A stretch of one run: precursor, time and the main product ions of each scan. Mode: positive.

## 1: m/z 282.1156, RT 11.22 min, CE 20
                    n                   m/z    Relative intensity
=================================================================
                    1              144.0662                    57
                    2              246.0983                    67
                    3              262.1280                   100
                    4              264.1074                    96

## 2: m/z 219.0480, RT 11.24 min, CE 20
                    n                   m/z    Relative intensity
=================================================================
                    1               98.9755                   100
                    2              219.0468                    39

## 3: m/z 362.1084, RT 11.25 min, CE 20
                    n                   m/z    Relative intensity
=================================================================
                    1              169.0504                   100

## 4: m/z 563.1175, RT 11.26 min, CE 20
                    n                   m/z    Relative intensity
=================================================================
                    1              199.0215                    11
                    2              219.0481                    24
                    3              367.0640                   100
                    4              368.0655                    14

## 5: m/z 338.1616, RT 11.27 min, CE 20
                    n                   m/z    Relative intensity
=================================================================
                    1              114.0564                    49
                    2              159.0786                    43
                    3              237.0874                   100
                    4              254.1137                    62
                    5              285.1080                    48
                    6              303.1189                    52
                    7              320.1473                    70

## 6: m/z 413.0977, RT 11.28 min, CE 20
                    n                   m/z    Relative intensity
=================================================================
                    1              199.0225                     3
                    2              217.0323                    24
                    3              219.0478                   100
                    4              220.0512                     7

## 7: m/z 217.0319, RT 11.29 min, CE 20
                    n                   m/z    Relative intensity
=================================================================
                    1               98.9750                   100

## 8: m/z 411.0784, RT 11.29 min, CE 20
                    n                   m/z    Relative intensity
=================================================================
                    1              199.0220                    10
                    2              217.0310                    54
                    3              219.0479                   100
                    4              220.0515                     5

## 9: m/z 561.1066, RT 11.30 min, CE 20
                    n                   m/z    Relative intensity
=================================================================
                    1              199.0196                    14
                    2              219.0484                    19
                    3              367.0638                   100
                    4              368.0655                    22

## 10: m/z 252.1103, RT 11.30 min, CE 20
                    n                   m/z    Relative intensity
=================================================================
                    1              234.0975                   100

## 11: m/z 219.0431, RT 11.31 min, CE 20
                    n                   m/z    Relative intensity
=================================================================
                    1               98.9751                   100
                    2              116.9868                    41

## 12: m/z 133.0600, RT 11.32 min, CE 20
                    n                   m/z    Relative intensity
=================================================================
                    1               74.0235                   100

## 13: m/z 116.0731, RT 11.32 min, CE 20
                    n                   m/z    Relative intensity
=================================================================
                    1               70.0654                   100

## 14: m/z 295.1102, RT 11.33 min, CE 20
                    n                   m/z    Relative intensity
=================================================================
                    1              276.1451                   100

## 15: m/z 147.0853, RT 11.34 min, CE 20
                    n                   m/z    Relative intensity
=================================================================
                    1               84.0444                   100
                    2              130.0499                    27

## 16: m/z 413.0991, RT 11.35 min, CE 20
                    n                   m/z    Relative intensity
=================================================================
                    1              217.0323                    16
                    2              219.0476                   100
                    3              220.0504                     6

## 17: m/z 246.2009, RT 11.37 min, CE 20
                    n                   m/z    Relative intensity
=================================================================
                    1               88.0757                   100

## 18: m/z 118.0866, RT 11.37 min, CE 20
                    n                   m/z    Relative intensity
=================================================================
                    1              118.0869                   100

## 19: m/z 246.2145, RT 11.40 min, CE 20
                    n                   m/z    Relative intensity
=================================================================
                    1               88.0751                    86
                    2              228.1965                   100

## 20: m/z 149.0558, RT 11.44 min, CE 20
                    n                   m/z    Relative intensity
=================================================================
                    1               84.0445                   100
                    2              130.0509                    48

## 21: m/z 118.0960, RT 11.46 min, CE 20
                    n                   m/z    Relative intensity
=================================================================
                    1              118.0877                   100

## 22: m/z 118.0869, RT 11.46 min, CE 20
                    n                   m/z    Relative intensity
=================================================================
                    1               72.0808                    28
                    2              118.0868                   100

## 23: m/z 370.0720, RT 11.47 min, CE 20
                    n                   m/z    Relative intensity
=================================================================
                    1              151.9845                    74
                    2              241.0316                    79
                    3              370.0744                   100

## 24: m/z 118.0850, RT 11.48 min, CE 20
                    n                   m/z    Relative intensity
=================================================================
                    1              118.0869                   100

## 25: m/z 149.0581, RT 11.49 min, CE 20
                    n                   m/z    Relative intensity
=================================================================
                    1               84.0447                   100
                    2              130.0506                    31

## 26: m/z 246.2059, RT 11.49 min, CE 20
                    n                   m/z    Relative intensity
=================================================================
                    1               88.0752                    16
                    2              246.2062                   100

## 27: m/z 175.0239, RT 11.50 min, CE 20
                    n                   m/z    Relative intensity
=================================================================
                    1               70.0656                    52
                    2              118.0875                   100

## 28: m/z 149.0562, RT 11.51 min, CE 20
                    n                   m/z    Relative intensity
=================================================================
                    1               84.0442                   100

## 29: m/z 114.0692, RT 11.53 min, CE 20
                    n                   m/z    Relative intensity
=================================================================
                    1               70.0652                   100

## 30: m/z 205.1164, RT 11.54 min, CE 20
                    n                   m/z    Relative intensity
=================================================================
                    1               84.0810                   100
                    2               85.0287                    42
                    3              130.0860                    53

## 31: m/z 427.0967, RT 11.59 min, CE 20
                    n                   m/z    Relative intensity
=================================================================
                    1              298.0536                    67
                    2              427.0957                   100

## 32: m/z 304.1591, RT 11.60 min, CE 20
                    n                   m/z    Relative intensity
=================================================================
                    1               70.0647                    49
                    2              304.1624                   100

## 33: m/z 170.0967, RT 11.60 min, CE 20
                    n                   m/z    Relative intensity
=================================================================
                    1               81.0452                     5
                    2               83.0605                    16
                    3               95.0599                    11
                    4               96.0685                    51
                    5               97.0754                    11
                    6              109.0769                    20
                    7              124.0876                   100
                    8              125.0718                     9
                    9              125.0924                     6
                   10              170.0937                    20

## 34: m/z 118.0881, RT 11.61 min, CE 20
                    n                   m/z    Relative intensity
=================================================================
                    1              118.0864                   100

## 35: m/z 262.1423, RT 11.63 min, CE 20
                    n                   m/z    Relative intensity
=================================================================
                    1               84.0806                   100

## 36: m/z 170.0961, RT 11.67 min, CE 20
                    n                   m/z    Relative intensity
=================================================================
                    1               83.0602                    18
                    2               95.0601                    13
                    3               96.0684                    58
                    4               97.0760                    14
                    5              109.0767                    23
                    6              124.0878                   100
                    7              125.0719                     9
                    8              125.0905                     7
                    9              126.1034                     7
                   10              170.0934                    26

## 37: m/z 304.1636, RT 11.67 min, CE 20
                    n                   m/z    Relative intensity
=================================================================
                    1              304.1619                   100

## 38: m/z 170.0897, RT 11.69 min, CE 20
                    n                   m/z    Relative intensity
=================================================================
                    1               68.0496                     7
                    2               83.0603                    19
                    3               95.0603                    14
                    4               96.0684                    59
                    5               97.0749                    17
                    6              109.0765                    34
                    7              124.0878                   100
                    8              125.0708                    13
                    9              126.1038                     8
                   10              170.0933                    34

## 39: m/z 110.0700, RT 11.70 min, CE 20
                    n                   m/z    Relative intensity
=================================================================
                    1               83.0608                   100

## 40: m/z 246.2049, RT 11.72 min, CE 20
                    n                   m/z    Relative intensity
=================================================================
                    1              246.2059                   100

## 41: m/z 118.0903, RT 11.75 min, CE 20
                    n                   m/z    Relative intensity
=================================================================
                    1              118.0870                   100

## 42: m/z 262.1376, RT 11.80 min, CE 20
                    n                   m/z    Relative intensity
=================================================================
                    1               70.0652                    94
                    2              115.0882                   100
                    3              133.0980                   100

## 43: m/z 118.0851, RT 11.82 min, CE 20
                    n                   m/z    Relative intensity
=================================================================
                    1              118.0873                   100

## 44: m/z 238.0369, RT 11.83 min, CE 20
                    n                   m/z    Relative intensity
=================================================================
                    1              120.0117                   100
                    2              151.9843                    71

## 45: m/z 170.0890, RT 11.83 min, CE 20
                    n                   m/z    Relative intensity
=================================================================
                    1               68.0492                    11
                    2               83.0603                    19
                    3               95.0605                    28
                    4               96.0682                   100
                    5               97.0757                    27
                    6              109.0767                    39
                    7              124.0879                   100
                    8              125.0719                    13
                    9              125.0924                     7
                   10              126.1037                    14

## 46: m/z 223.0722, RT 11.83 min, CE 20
                    n                   m/z    Relative intensity
=================================================================
                    1               88.0217                   100
                    2              134.0284                    82

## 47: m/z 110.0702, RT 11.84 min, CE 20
                    n                   m/z    Relative intensity
=================================================================
                    1               83.0604                   100

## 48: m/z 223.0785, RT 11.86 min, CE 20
                    n                   m/z    Relative intensity
=================================================================
                    1               88.0220                    97
                    2              134.0280                   100

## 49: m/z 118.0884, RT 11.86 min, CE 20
                    n                   m/z    Relative intensity
=================================================================
                    1              118.0870                   100

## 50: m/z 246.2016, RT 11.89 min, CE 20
                    n                   m/z    Relative intensity
=================================================================
                    1               70.0649                   100
                    2               88.0752                    93

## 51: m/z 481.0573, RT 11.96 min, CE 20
                    n                   m/z    Relative intensity
=================================================================
                    1              151.9827                    11
                    2              241.0308                   100
                    3              242.0349                     7
                    4              243.0275                     8

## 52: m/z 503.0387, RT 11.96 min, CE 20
                    n                   m/z    Relative intensity
=================================================================
                    1              263.0125                   100

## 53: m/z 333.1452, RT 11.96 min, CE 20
                    n                   m/z    Relative intensity
=================================================================
                    1              332.1398                   100
                    2              333.1420                    92

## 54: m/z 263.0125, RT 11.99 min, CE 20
                    n                   m/z    Relative intensity
=================================================================
                    1              263.0140                   100

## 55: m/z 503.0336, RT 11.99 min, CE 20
                    n                   m/z    Relative intensity
=================================================================
                    1              263.0125                   100

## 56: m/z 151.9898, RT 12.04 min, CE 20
                    n                   m/z    Relative intensity
=================================================================
                    1              110.0719                   100

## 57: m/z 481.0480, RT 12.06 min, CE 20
                    n                   m/z    Relative intensity
=================================================================
                    1              151.9850                    12
                    2              195.0263                     5
                    3              241.0318                   100
                    4              242.0333                    10
                    5              243.0269                     6

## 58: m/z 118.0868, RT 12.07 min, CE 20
                    n                   m/z    Relative intensity
=================================================================
                    1              118.0868                   100

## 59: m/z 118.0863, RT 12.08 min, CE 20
                    n                   m/z    Relative intensity
=================================================================
                    1              118.0872                   100

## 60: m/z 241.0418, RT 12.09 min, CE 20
                    n                   m/z    Relative intensity
=================================================================
                    1               74.0057                    37
                    2               74.0235                    69
                    3               76.0215                     5
                    4               92.0170                     4
                    5              120.0120                   100
                    6              121.0149                     5
                    7              122.0277                    46
                    8              151.9845                    65
                    9              153.9996                     5
                   10              195.0272                     6

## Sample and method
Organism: Homo sapiens
Instrument: Bruker Impact II QqTOF
Sample: material: serum; clinical group: decompensated NAFLD-related cirrhosis; method: HILIC; SeQuant ZIC-pHILIC Column; Bruker Impact II QqTOF; chromatography: HILIC; SeQuant ZIC-pHILIC Column
Project: Cirrhosis-related metabolomics study
